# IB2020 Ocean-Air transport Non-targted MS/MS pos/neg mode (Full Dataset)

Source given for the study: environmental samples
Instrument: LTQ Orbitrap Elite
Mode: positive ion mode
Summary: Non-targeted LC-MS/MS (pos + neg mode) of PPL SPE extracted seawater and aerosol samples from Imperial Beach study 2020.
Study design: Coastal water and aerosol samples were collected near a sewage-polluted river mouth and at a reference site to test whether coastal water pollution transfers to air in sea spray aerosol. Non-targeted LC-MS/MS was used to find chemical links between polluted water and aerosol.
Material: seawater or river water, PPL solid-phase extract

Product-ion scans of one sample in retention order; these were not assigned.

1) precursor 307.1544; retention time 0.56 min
61.043 [3] 90.976 [100] 118.001 [3] 132.114 [4] 170.962 [77] 175.953 [4] 178.801 [3] 184.112 [3] 185.137 [9] 205.138 [3] 256.947 [37] 276.064 [5] 289.105 [6] 293.741 [4] 307.152 [100].

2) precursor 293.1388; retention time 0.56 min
66.076 [3] 90.976 [27] 156.002 [2] 156.948 [4] 164.920 [4] 210.760 [2] 219.225 [2] 224.927 [5] 233.117 [2] 270.053 [4] 293.135 [100].

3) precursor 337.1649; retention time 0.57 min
55.072 [3] 60.082 [4] 70.884 [4] 80.947 [59] 90.976 [15] 106.956 [4] 106.980 [4] 164.920 [73] 268.872 [8] 269.022 [4] 273.181 [4] 275.790 [4] 278.903 [14] 280.221 [4] 282.947 [4] 337.163 [100].

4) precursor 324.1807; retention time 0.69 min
188.884 [1] 192.138 [1] 274.130 [1] 278.104 [1] 292.139 [2] 306.064 [1] 306.100 [3] 306.138 [1] 306.174 [1] 307.092 [1] 307.129 [1] 324.181 [100].

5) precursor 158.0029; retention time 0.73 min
78.996 [1] 97.007 [18] 106.992 [26] 120.023 [1] 125.002 [100] 130.007 [4] 135.023 [1] 143.013 [2] 148.018 [6] 149.038 [1] 152.997 [1] 158.002 [10].

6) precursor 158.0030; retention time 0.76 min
78.996 [1] 97.007 [16] 106.991 [24] 120.023 [1] 125.002 [100] 130.007 [5] 143.013 [2] 148.018 [5] 149.038 [1] 152.997 [1] 158.002 [10].

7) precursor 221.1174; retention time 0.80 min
105.070 [3] 119.085 [3] 133.101 [4] 147.080 [4] 147.117 [3] 161.058 [7] 161.096 [9] 161.133 [3] 163.074 [3] 165.054 [21] 175.074 [7] 175.086 [5] 175.111 [8] 179.069 [3] 179.106 [16] 189.055 [3] 193.085 [5] 193.121 [7] 203.068 [7] 203.105 [14] 203.142 [4] 221.114 [100].

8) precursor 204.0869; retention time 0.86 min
58.893 [3] 66.985 [3] 72.080 [3] 84.044 [20] 98.060 [5] 118.085 [13] 118.133 [3] 120.895 [3] 126.054 [100] 130.065 [6] 138.055 [21] 144.065 [15] 144.102 [6] 162.055 [6] 162.076 [7] 168.065 [3] 168.214 [4] 172.061 [6] 176.071 [6] 186.076 [8] 186.112 [3] 187.086 [8].

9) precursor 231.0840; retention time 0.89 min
70.065 [2] 112.086 [1] 134.054 [1] 171.077 [1] 171.116 [1] 175.075 [1] 185.095 [1] 185.131 [1] 189.054 [1] 189.090 [1] 195.076 [1] 199.056 [1] 203.070 [1] 203.106 [1] 203.142 [1] 213.066 [1] 213.090 [2] 213.126 [1] 231.083 [100].

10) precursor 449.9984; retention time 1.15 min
59.060 [21] 171.076 [2] 187.107 [3] 188.070 [5] 192.047 [1] 193.055 [3] 194.027 [3] 195.034 [1] 220.042 [5] 221.050 [55] 231.096 [3] 237.043 [2] 264.031 [7] 265.040 [100] 386.087 [2] 388.145 [1] 390.129 [1] 404.097 [2] 404.138 [2] 432.092 [3] 432.136 [6] 449.997 [20].

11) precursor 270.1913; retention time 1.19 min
74.904 [20] 101.060 [22] 126.091 [23] 131.130 [28] 181.902 [22] 192.102 [31] 197.093 [47] 206.082 [30] 210.113 [28] 212.832 [28] 224.089 [73] 234.041 [27] 234.077 [34] 234.111 [21] 240.852 [19] 241.083 [42] 242.081 [34] 242.118 [38] 252.052 [43] 252.083 [100] 252.125 [78] 252.160 [62].

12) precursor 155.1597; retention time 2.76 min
91.054 [16] 92.060 [27] 93.066 [1] 109.064 [1] 121.098 [70] 155.159 [100].
